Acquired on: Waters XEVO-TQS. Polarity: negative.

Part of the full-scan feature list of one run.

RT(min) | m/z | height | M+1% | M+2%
1.67 | 450.750 | 3.6e6 | - | -
1.67 | 364.651 | 3.1e6 | - | -
1.67 | 365.227 | 3.0e6 | - | -
1.67 | 479.491 | 2.6e6 | - | -
1.67 | 337.124 | 2.3e6 | - | -
1.71 | 151.213 | 6.9e6 | - | -
1.71 | 151.341 | 4.3e6 | - | -
1.71 | 478.851 | 3.8e6 | - | -
1.71 | 314.847 | 3.8e6 | - | -
1.71 | 298.970 | 2.5e6 | - | -
1.76 | 450.173 | 1.2e7 | - | -
1.76 | 449.917 | 9.5e6 | - | -
1.76 | 477.955 | 8.1e6 | - | -
1.76 | 477.891 | 7.2e6 | - | -
1.76 | 478.595 | 4.8e6 | - | -
1.76 | 450.814 | 3.8e6 | - | -
1.76 | 450.878 | 3.8e6 | - | -
1.76 | 451.134 | 3.7e6 | - | -
1.76 | 479.299 | 3.6e6 | - | -
1.80 | 450.302 | 9.9e6 | - | -
1.80 | 178.550 | 6.8e6 | - | -
1.80 | 449.661 | 5.3e6 | - | -
1.80 | 147.179 | 4.1e6 | - | -
1.80 | 128.037 | 3.5e6 | - | -
1.80 | 61.515 | 3.0e6 | - | -
1.80 | 325.857 | 2.5e6 | - | -
1.85 | 450.366 | 9.4e6 | - | -
1.85 | 450.430 | 8.7e6 | - | -
1.85 | 326.177 | 3.6e6 | - | -
1.85 | 311.838 | 2.8e6 | - | -
1.85 | 127.781 | 2.3e6 | - | -
1.89 | 450.686 | 5.8e6 | - | -
1.89 | 311.646 | 3.4e6 | - | -
1.93 | 284.502 | 5.4e6 | - | -
1.93 | 451.326 | 3.6e6 | - | -
1.98 | 125.284 | 3.0e6 | - | -
1.98 | 311.774 | 2.4e6 | - | -
2.02 | 195.452 | 1.4e7 | - | -
2.02 | 195.388 | 1.2e7 | - | -
2.02 | 195.324 | 1.2e7 | - | -
2.02 | 196.028 | 9.7e6 | - | -
2.02 | 199.613 | 9.6e6 | - | -
2.02 | 199.869 | 9.3e6 | - | -
2.02 | 199.485 | 8.5e6 | - | -
2.02 | 199.997 | 8.4e6 | - | -
2.02 | 199.805 | 7.9e6 | - | -
2.02 | 199.677 | 7.6e6 | - | -
2.02 | 225.541 | 7.2e6 | - | -
2.02 | 199.357 | 6.2e6 | - | -
2.02 | 127.845 | 3.7e6 | - | -
2.02 | 226.117 | 2.9e6 | - | -
2.02 | 128.101 | 2.8e6 | - | -
2.06 | 195.772 | 1.4e7 | - | -
2.06 | 195.900 | 1.4e7 | - | -
2.06 | 195.964 | 1.3e7 | - | -
2.06 | 195.516 | 1.3e7 | - | -
2.06 | 134.503 | 1.2e7 | - | -
2.06 | 134.567 | 1.1e7 | - | -
2.06 | 136.872 | 8.1e6 | - | -
2.06 | 225.605 | 7.7e6 | - | -
2.06 | 221.764 | 7.3e6 | - | -
2.06 | 135.143 | 7.3e6 | - | -
2.06 | 199.421 | 7.2e6 | - | -
2.06 | 221.508 | 7.2e6 | - | -
2.06 | 225.861 | 7.0e6 | - | -
2.06 | 137.000 | 7.0e6 | - | -
2.06 | 134.375 | 6.6e6 | - | -
2.06 | 155.758 | 5.1e6 | - | -
2.06 | 155.823 | 4.9e6 | - | -
2.06 | 221.380 | 4.7e6 | - | -
2.06 | 160.816 | 4.4e6 | - | -
2.06 | 199.293 | 4.0e6 | - | -
2.06 | 224.133 | 3.8e6 | - | -
2.06 | 155.502 | 3.7e6 | - | -
2.11 | 221.700 | 8.6e6 | - | -
2.11 | 226.053 | 6.8e6 | - | -
2.11 | 160.880 | 4.8e6 | - | -
2.11 | 162.673 | 4.7e6 | - | -
2.11 | 160.688 | 4.3e6 | - | -
2.11 | 160.752 | 4.2e6 | - | -
2.11 | 155.887 | 4.1e6 | - | -
2.11 | 123.299 | 4.1e6 | - | -
2.11 | 160.944 | 4.0e6 | - | -
2.11 | 161.008 | 3.8e6 | - | -
2.11 | 162.481 | 3.3e6 | - | -
2.11 | 132.326 | 3.1e6 | - | -
2.11 | 162.609 | 3.1e6 | - | -
2.11 | 311.966 | 2.5e6 | - | -
2.15 | 132.454 | 7.7e6 | - | -
2.15 | 162.865 | 4.5e6 | - | -
2.15 | 162.545 | 3.8e6 | - | -
2.15 | 162.929 | 3.7e6 | - | -
2.15 | 132.262 | 2.3e6 | - | -
2.20 | 132.710 | 1.3e7 | - | -
2.20 | 132.902 | 1.3e7 | - | -
2.20 | 132.774 | 1.2e7 | - | -
2.20 | 132.646 | 1.1e7 | - | -
2.20 | 132.582 | 1.1e7 | - | -
2.20 | 132.838 | 1.1e7 | - | -
2.20 | 132.518 | 1.0e7 | - | -
2.20 | 134.439 | 9.5e6 | - | -
2.20 | 132.966 | 9.5e6 | - | -
2.20 | 132.390 | 7.7e6 | - | -
2.20 | 133.158 | 7.2e6 | - | -
2.20 | 133.094 | 5.9e6 | - | -
2.20 | 134.311 | 4.1e6 | - | -
2.20 | 163.057 | 3.5e6 | - | -
2.20 | 430.073 | 2.6e6 | - | -
2.20 | 93.016 | 2.4e6 | - | -
2.20 | 326.241 | 2.0e6 | - | -
2.20 | 144.747 | 2.0e6 | - | -
2.20 | 430.009 | 1.7e6 | - | -
2.24 | 402.291 | 2.2e6 | - | -
2.24 | 94.872 | 1.6e6 | - | -
2.24 | 404.340 | 1.3e6 | - | -
2.24 | 403.636 | 1.2e6 | - | -
2.28 | 92.759 | 2.9e6 | - | -
2.28 | 430.137 | 2.8e6 | - | -
2.28 | 402.035 | 2.3e6 | - | -
2.28 | 199.037 | 2.0e6 | - | -
2.28 | 198.909 | 1.9e6 | - | -
2.28 | 404.148 | 1.5e6 | - | -
2.28 | 92.567 | 1.1e6 | - | -
2.33 | 401.971 | 2.8e6 | - | -
2.33 | 402.419 | 2.4e6 | - | -
2.33 | 401.907 | 2.3e6 | - | -
2.37 | 160.560 | 5.0e6 | - | -
2.37 | 160.624 | 4.8e6 | - | -
2.42 | 134.631 | 1.3e7 | - | -
2.42 | 135.079 | 1.1e7 | - | -
2.42 | 134.567 | 1.1e7 | - | -
2.42 | 135.143 | 1.0e7 | - | -
2.42 | 221.828 | 9.7e6 | - | -
2.42 | 221.572 | 7.4e6 | - | -
2.42 | 221.956 | 7.3e6 | - | -
2.42 | 222.020 | 6.7e6 | - | -
2.42 | 162.801 | 6.3e6 | - | -
2.42 | 160.432 | 4.1e6 | - | -
2.42 | 136.424 | 4.1e6 | - | -
2.42 | 161.072 | 3.8e6 | - | -
2.42 | 162.353 | 3.6e6 | - | -
2.46 | 125.796 | 1.3e7 | - | -
2.46 | 195.388 | 1.2e7 | - | -
2.46 | 197.308 | 1.1e7 | - | -
2.46 | 223.621 | 1.1e7 | - | -
2.46 | 196.092 | 1.0e7 | - | -
2.46 | 126.180 | 9.7e6 | - | -
2.46 | 223.429 | 9.6e6 | - | -
2.46 | 125.476 | 8.3e6 | - | -
2.46 | 223.365 | 7.6e6 | - | -
2.46 | 199.549 | 7.5e6 | - | -
2.46 | 196.156 | 7.4e6 | - | -
2.46 | 199.869 | 7.1e6 | - | -
2.46 | 123.363 | 6.9e6 | - | -
2.46 | 125.412 | 6.8e6 | - | -
2.46 | 199.741 | 6.7e6 | - | -
2.46 | 225.669 | 6.6e6 | - | -
2.46 | 199.485 | 6.4e6 | - | -
2.46 | 197.180 | 5.6e6 | - | -
2.46 | 221.444 | 5.0e6 | - | -
2.46 | 224.133 | 4.9e6 | - | -
2.46 | 127.909 | 4.5e6 | - | -
2.46 | 222.148 | 4.0e6 | - | -
2.46 | 221.252 | 3.7e6 | - | -
2.46 | 200.125 | 3.6e6 | - | -
2.46 | 162.417 | 2.6e6 | - | -
2.46 | 201.342 | 2.4e6 | - | -
2.46 | 127.588 | 2.2e6 | - | -
2.50 | 197.436 | 1.4e7 | - | -
2.50 | 195.516 | 1.3e7 | - | -
2.50 | 195.452 | 1.3e7 | - | -
2.50 | 197.372 | 1.3e7 | - | -
2.50 | 195.964 | 1.2e7 | - | -
2.50 | 196.028 | 1.1e7 | - | -
2.50 | 199.933 | 8.2e6 | - | -
2.50 | 199.677 | 7.9e6 | - | -
2.50 | 199.613 | 7.7e6 | - | -
2.50 | 195.324 | 7.5e6 | - | -
2.50 | 123.427 | 7.1e6 | - | -
2.50 | 197.244 | 7.0e6 | - | -
2.50 | 195.260 | 7.0e6 | - | -
2.50 | 199.805 | 6.9e6 | - | -
2.50 | 198.141 | 6.7e6 | - | -
2.50 | 199.997 | 6.5e6 | - | -
2.50 | 199.421 | 5.5e6 | - | -
2.50 | 200.061 | 5.5e6 | - | -
2.50 | 199.293 | 5.4e6 | - | -
2.50 | 256.014 | 4.9e6 | - | -
2.50 | 255.694 | 4.7e6 | - | -
2.50 | 128.037 | 3.8e6 | - | -
2.50 | 125.284 | 3.4e6 | - | -
2.50 | 195.196 | 3.4e6 | - | -
2.50 | 127.717 | 2.8e6 | - | -
2.50 | 325.665 | 2.5e6 | - | -
2.50 | 198.205 | 2.3e6 | - | -
2.50 | 224.197 | 2.1e6 | - | -
2.55 | 123.619 | 1.4e7 | - | -
2.55 | 123.555 | 1.3e7 | - | -
2.55 | 223.813 | 1.2e7 | - | -
2.55 | 123.491 | 1.2e7 | - | -
